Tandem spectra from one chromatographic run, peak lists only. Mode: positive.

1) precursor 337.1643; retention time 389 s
171.1169:50 189.0912:45 203.1065:46 213.1278:44 231.1009:44 231.1379:54 245.1171:46 245.1535:53 259.1336:68 273.1493:63 291.1596:54 301.1437:53 319.1552:87 337.1674:100

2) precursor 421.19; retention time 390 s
227.1073:27 241.1235:30 255.1386:29 269.1175:27 283.1330:30 297.1479:33 301.1434:28 315.1592:33 325.1433:42 343.1551:37 357.1695:36 385.1647:34 403.1756:55 421.1902:100

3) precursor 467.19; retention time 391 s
81.0338:100 141.0548:73 173.0961:44 218.9576:82 269.1176:50 297.1109:50 325.1433:53 329.1386:55 339.1221:45 371.1471:59 389.1631:45 435.1698:42 447.3472:64 449.1899:57

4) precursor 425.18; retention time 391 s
215.1071:51 227.1073:53 241.1222:67 269.1173:52 273.1123:50 287.1277:72 301.1435:65 315.1226:56 329.1385:82 333.1329:54 347.1498:65 393.1599:48 407.1691:64 425.1845:100

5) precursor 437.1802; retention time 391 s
211.1117:54 227.1078:54 253.1218:56 271.1324:55 281.1163:52 299.1279:78 313.1429:100 327.1226:61 341.1385:78 345.1335:53 359.1496:84 373.1668:55 405.1584:59 419.1669:89

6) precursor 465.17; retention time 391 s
157.1013:9 241.1227:8 253.1236:9 267.1383:8 295.1320:8 313.1428:8 341.1390:11 369.1324:8 369.1714:9 387.1861:10 433.1467:12 447.1523:8 447.3472:10 465.1733:100

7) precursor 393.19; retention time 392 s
227.1074:66 241.1227:59 255.1017:63 269.1530:64 273.1121:58 287.1278:64 297.1484:63 315.1221:71 315.1590:61 329.1750:74 361.1293:75 375.1436:70 375.1819:89 393.1932:100

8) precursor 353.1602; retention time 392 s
173.0964:43 215.1073:53 229.1227:55 233.1174:44 235.0909:56 257.1176:48 275.1262:77 289.1434:50 293.1385:41 303.1228:47 307.1536:40 317.1354:64 335.1469:83 353.1597:100

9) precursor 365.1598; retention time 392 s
199.1120:34 227.1072:33 241.1230:39 245.1172:33 259.1330:37 269.1173:31 287.1278:47 301.1432:39 305.1392:36 319.1541:44 333.1342:30 347.1494:52 347.1869:33 365.1594:100

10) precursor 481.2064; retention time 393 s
109.0649:58 163.0759:63 173.0962:64 255.1380:68 269.1169:70 297.1115:59 325.1435:73 367.1551:61 371.1502:57 385.1649:58 403.1377:59 403.1773:59 431.1708:72 447.3474:100

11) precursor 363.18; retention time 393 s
197.0960:41 243.1381:43 257.1178:52 257.1531:40 285.1438:42 299.1636:64 303.1223:47 303.1590:46 317.1380:42 317.1747:51 327.1589:46 345.1329:45 345.1707:80 363.1817:100

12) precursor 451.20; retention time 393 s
225.1279:44 253.1228:39 267.1371:43 285.1116:48 295.1323:48 313.1433:40 355.1543:43 373.1241:40 373.1662:45 419.1327:49 419.1734:41 433.1893:47 447.3464:44 451.2049:100

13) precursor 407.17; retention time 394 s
227.1080:14 241.1227:14 255.1384:15 269.1174:19 283.1327:19 301.1436:21 311.1273:14 329.1389:23 343.1552:16 361.1657:18 371.1478:13 375.1422:18 389.1566:23 407.1693:100

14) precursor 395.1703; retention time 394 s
215.1070:29 229.1219:30 243.1385:25 257.1172:44 271.1336:40 285.1129:30 299.1283:40 317.1392:53 331.1548:37 345.1343:31 349.1667:25 363.1454:28 377.1589:46 395.1708:100

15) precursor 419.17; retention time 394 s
253.1227:9 295.1321:9 313.1432:9 327.1602:8 341.1394:11 355.1551:11 355.1883:8 359.1464:8 373.1622:11 383.1886:8 387.1473:10 401.1541:15 401.1986:9 419.1693:100

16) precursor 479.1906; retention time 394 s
107.0857:15 229.1228:12 253.1226:13 267.1384:11 295.1325:16 337.1446:11 355.1545:17 383.1496:14 401.1583:23 429.1569:13 447.1653:18 447.3448:15 461.1874:12 479.1942:100

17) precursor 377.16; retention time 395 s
225.1273:16 229.1221:14 271.1328:16 285.1488:15 299.1279:22 299.1642:15 313.1432:21 313.1799:14 317.1394:18 331.1542:21 345.1344:15 359.1484:23 359.1867:19 377.1589:100

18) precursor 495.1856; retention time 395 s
95.0492:10 119.0858:12 151.0756:12 157.1014:11 173.0965:14 213.0917:12 269.1171:11 311.1266:10 339.1228:11 367.1542:11 447.3466:13 463.1589:17 477.1723:12 495.1856:100

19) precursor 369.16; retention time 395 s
189.0916:68 203.1072:78 213.0917:61 217.1220:58 231.1022:99 245.1174:100 259.0965:61 273.1125:71 273.1474:55 277.1073:54 291.1225:97 319.1180:59 337.1287:62 369.1573:71

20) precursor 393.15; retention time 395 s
213.1278:14 227.1068:17 241.1225:16 269.1175:15 273.1120:14 287.1279:17 315.1225:19 315.1591:16 329.1754:15 333.1338:15 361.1266:16 375.1432:16 375.1819:21 393.1530:100

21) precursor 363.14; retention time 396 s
215.1072:15 229.1227:14 239.1431:13 257.1180:16 257.1530:14 271.1346:15 285.1127:13 285.1484:17 299.1638:19 317.1747:16 327.1592:17 345.1332:13 345.1708:26 363.1426:100

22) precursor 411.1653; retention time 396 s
227.1072:39 241.1239:28 245.1175:32 269.1170:27 273.1121:36 287.1276:32 301.1071:33 305.1388:28 315.1588:30 333.1331:45 375.1836:29 379.1353:31 393.1471:32 411.1663:100

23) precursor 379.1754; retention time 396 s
213.1273:32 227.1076:35 241.1227:34 255.1379:43 273.1487:39 283.1325:34 301.1428:51 315.1588:50 319.1544:35 333.1697:42 343.1541:33 347.1501:36 361.1653:61 379.1757:100

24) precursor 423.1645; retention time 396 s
229.1219:13 257.1181:17 271.1336:17 285.1125:18 285.1488:15 299.1283:17 327.1234:14 327.1607:15 345.1344:20 387.1839:14 391.1339:16 405.1453:13 405.1989:16 423.1646:100

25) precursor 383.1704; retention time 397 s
203.1068:59 217.1225:57 227.1075:65 231.1018:53 245.1172:73 259.1331:78 273.1120:50 287.1275:100 291.1224:50 305.1382:92 319.1542:52 333.1335:52 351.1447:57 365.1604:50

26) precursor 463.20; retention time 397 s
119.0857:17 265.1227:17 283.1326:17 293.1535:17 339.1601:24 357.1705:16 385.1663:16 399.1802:19 413.1600:17 431.1306:17 431.1821:23 445.1852:31 447.3493:17 463.2029:100

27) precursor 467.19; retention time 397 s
109.0648:74 227.1073:72 241.1222:83 273.1120:79 283.1317:76 311.1272:93 325.1435:79 343.1531:85 357.1335:86 371.1484:73 389.1616:89 435.1725:90 447.3481:100 449.1775:68

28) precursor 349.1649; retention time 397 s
157.1012:25 171.1167:23 225.1277:23 229.1222:30 243.1015:24 243.1382:42 257.1531:28 271.1324:40 285.1480:46 289.1438:26 303.1584:46 313.1424:27 331.1541:65 349.1646:100

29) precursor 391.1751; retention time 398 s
149.0234:100 211.1120:13 225.1273:11 253.1229:13 267.1379:18 285.1483:15 299.1639:12 313.1427:21 327.1585:19 331.1544:15 345.1707:19 359.1500:16 373.1655:24 391.1754:74

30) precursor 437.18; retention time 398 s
123.0806:63 225.1276:65 239.1065:78 253.1232:73 267.1376:66 281.1171:76 299.1273:67 313.1430:88 341.1392:100 345.1338:63 359.1494:75 387.1431:69 405.1541:78 419.1673:69

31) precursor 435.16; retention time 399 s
173.0960:8 297.1470:8 311.1261:10 311.1627:10 339.1587:8 343.1530:8 357.1313:10 357.1690:8 385.1683:7 399.1822:7 403.1327:10 417.1414:10 417.2000:12 435.1607:100

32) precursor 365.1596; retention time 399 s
157.1011:29 171.1165:32 199.1120:30 227.1065:30 241.1226:34 259.1325:32 269.1171:30 287.1273:41 301.1429:34 305.1376:29 319.1537:32 333.1334:32 347.1485:48 365.1588:100

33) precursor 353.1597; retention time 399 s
173.0962:55 187.1120:52 215.1069:71 229.1225:69 233.1177:54 247.1329:66 257.1172:61 275.1275:95 289.1434:60 303.1221:53 307.1533:56 321.1346:65 335.1490:61 353.1594:100

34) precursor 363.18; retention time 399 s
229.1223:36 239.1071:36 257.1170:40 257.1537:51 271.1329:40 271.1654:34 285.1121:38 285.1483:48 299.1638:48 303.1222:36 303.1592:38 317.1750:47 345.1705:73 363.1812:100

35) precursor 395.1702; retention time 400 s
215.1072:31 229.1216:31 257.1176:40 271.1324:42 285.1118:28 289.1433:30 299.1272:44 317.1383:54 331.1539:36 335.1492:29 345.1338:34 363.1441:31 377.1584:46 395.1692:100

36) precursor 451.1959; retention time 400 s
173.0962:66 211.1119:77 267.1380:82 295.1319:68 313.1429:72 327.1559:70 341.1381:75 355.1543:95 373.1676:100 387.1383:65 401.1626:69 419.1331:73 433.1878:79 447.3488:84

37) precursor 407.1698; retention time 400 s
241.1221:17 269.1172:17 283.1327:20 287.1278:13 301.1431:18 311.1273:15 315.1224:14 315.1591:13 329.1386:20 343.1544:16 361.1649:14 375.1451:15 389.1549:23 407.1689:100

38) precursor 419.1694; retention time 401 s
253.1233:7 267.1383:7 281.1174:7 295.1327:11 309.1479:7 313.1436:8 327.1599:7 341.1385:8 355.1543:7 373.1646:7 387.1436:10 401.1550:12 401.2063:8 419.1683:100

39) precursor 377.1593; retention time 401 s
211.1120:17 225.1277:16 239.1066:16 257.1169:17 271.1322:22 285.1480:16 299.1273:25 313.1427:17 317.1382:21 331.1536:26 345.1347:16 359.1487:24 359.1862:19 377.1586:100

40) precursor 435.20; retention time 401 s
119.0852:70 157.1012:68 241.1233:71 269.1168:71 297.1464:75 311.1251:73 311.1624:74 343.1519:73 357.1352:95 357.1681:85 371.1863:74 403.1336:100 417.1417:92 417.2000:88

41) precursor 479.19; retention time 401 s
109.0646:12 267.1012:11 295.1321:10 313.1433:11 327.1588:11 341.1383:11 369.1313:13 383.1477:15 401.1611:13 415.1740:11 447.1711:17 447.3467:14 461.1756:13 479.1898:100

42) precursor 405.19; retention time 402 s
183.1167:37 211.1122:31 253.1211:37 267.1375:41 281.1534:39 299.1636:32 327.1587:48 341.1745:41 359.1491:31 359.1874:32 369.1705:39 387.1331:37 387.1833:62 405.1921:100

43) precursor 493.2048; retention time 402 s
81.0701:20 93.0702:17 95.0493:18 107.0858:18 109.0649:29 119.0856:21 121.1011:20 159.0805:22 173.0963:18 295.1322:20 415.1742:22 447.3488:22 475.2047:26 493.2098:100

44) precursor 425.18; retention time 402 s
199.1118:50 227.1070:56 241.1225:59 259.1324:45 269.1173:56 287.1274:59 297.1115:45 301.1431:78 315.1221:57 329.1385:67 333.1338:46 347.1497:67 375.1434:51 425.1836:100

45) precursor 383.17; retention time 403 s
171.1170:57 185.0959:56 199.1120:61 217.1228:63 227.1074:69 231.1010:64 245.1171:89 259.1328:84 273.1118:57 287.1273:84 305.1377:100 323.1493:58 333.1325:72 365.1594:55

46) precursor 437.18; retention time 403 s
215.1078:55 227.1069:56 239.1082:56 253.1218:59 271.1328:52 299.1276:77 313.1430:63 341.1379:68 341.1756:59 359.1492:90 373.1653:57 387.1426:62 405.1564:100 419.1636:60

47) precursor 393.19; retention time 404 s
241.1223:91 255.1014:73 255.1377:73 269.1170:76 269.1524:81 283.1320:75 287.1266:88 297.1472:82 315.1211:85 315.1578:82 329.1737:88 361.1268:80 375.1831:90 393.1921:100

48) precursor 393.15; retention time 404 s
227.1071:15 241.1225:14 255.1017:15 269.1527:13 287.1270:15 297.1474:14 315.1211:18 315.1584:16 329.1743:18 333.1324:14 361.1263:13 375.1420:16 375.1804:19 393.1516:100

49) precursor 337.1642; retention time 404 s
157.1012:55 171.1167:66 173.0962:55 203.1070:55 217.0862:58 231.1021:62 231.1375:79 259.1330:88 273.1485:73 277.1418:59 291.1589:71 301.1426:62 319.1536:94 337.1644:100

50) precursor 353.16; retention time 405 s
173.0961:48 187.1118:42 215.1068:59 229.1224:53 233.1173:50 257.1168:49 261.1122:42 275.1276:77 289.1436:44 293.1385:45 303.1223:41 307.1536:41 335.1488:55 353.1595:100

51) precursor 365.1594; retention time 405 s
227.1066:27 241.1224:25 245.1167:28 259.1327:26 273.1122:22 273.1485:23 287.1275:45 301.1429:25 305.1382:28 319.1542:28 333.1340:24 347.1494:35 347.1859:31 365.1590:100

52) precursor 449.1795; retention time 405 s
189.0905:9 283.1330:9 311.1266:9 311.1642:9 325.1433:10 357.1324:8 371.1489:14 385.1638:9 389.1573:9 399.1370:10 417.1534:12 431.1624:13 447.3467:10 449.1785:100

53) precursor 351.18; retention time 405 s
157.1012:56 171.1169:61 185.0961:67 213.0912:57 231.1017:70 245.1174:68 273.1117:71 273.1480:60 287.1641:73 291.1224:60 305.1378:54 315.1582:51 333.1697:100 351.1811:86

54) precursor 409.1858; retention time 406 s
229.1219:50 243.1382:53 257.1161:52 271.1327:61 285.1484:75 299.1276:50 313.1428:77 317.1386:52 331.1173:49 331.1543:77 345.1697:53 359.1496:64 391.1775:60 409.1859:100

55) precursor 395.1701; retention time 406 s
215.1071:31 229.1220:33 257.1168:37 271.1327:37 285.1121:28 299.1272:40 303.1227:29 317.1384:48 331.1540:33 335.1497:27 345.1335:33 363.1440:28 377.1595:44 395.1689:100

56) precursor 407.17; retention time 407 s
227.1071:14 241.1232:15 255.1387:14 269.1169:15 283.1329:15 301.1430:16 311.1272:16 315.1590:14 329.1383:25 347.1497:16 375.1453:17 389.1534:21 389.2054:13 407.1687:100

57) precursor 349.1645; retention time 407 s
171.1168:24 225.1277:30 229.1221:30 243.1375:33 257.1534:28 271.1328:41 285.1484:46 289.1436:35 303.1585:42 313.1427:26 317.1405:24 331.1535:56 331.1905:28 349.1653:100

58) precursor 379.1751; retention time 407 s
213.1270:33 227.1070:30 241.1221:42 255.1379:38 273.1483:38 283.1326:31 301.1428:43 315.1584:45 319.1542:69 333.1693:34 343.1542:34 347.1468:32 361.1652:51 379.1753:100

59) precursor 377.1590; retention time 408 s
211.1115:11 253.1217:12 257.1171:12 271.1331:15 285.1484:12 299.1272:16 299.1635:12 313.1429:14 317.1383:14 331.1536:15 345.1338:11 359.1486:19 359.1857:14 377.1583:100

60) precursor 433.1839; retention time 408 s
173.0965:69 251.1442:66 269.1150:69 311.1243:84 311.1612:84 325.1413:65 339.1569:92 353.1725:68 357.1304:96 357.1709:83 399.1791:73 403.1322:100 417.1400:84 417.1881:87

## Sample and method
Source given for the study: environmental samples
Instrument: Q Exactive
Sample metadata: method: C18 reverse phase, positive ESI, Q Exactive; extract: PPL solid-phase extraction, methanol elution; material: seawater dissolved organic matter; latitude and longitude as deposited: 34.85 N, 121.40 W
Study: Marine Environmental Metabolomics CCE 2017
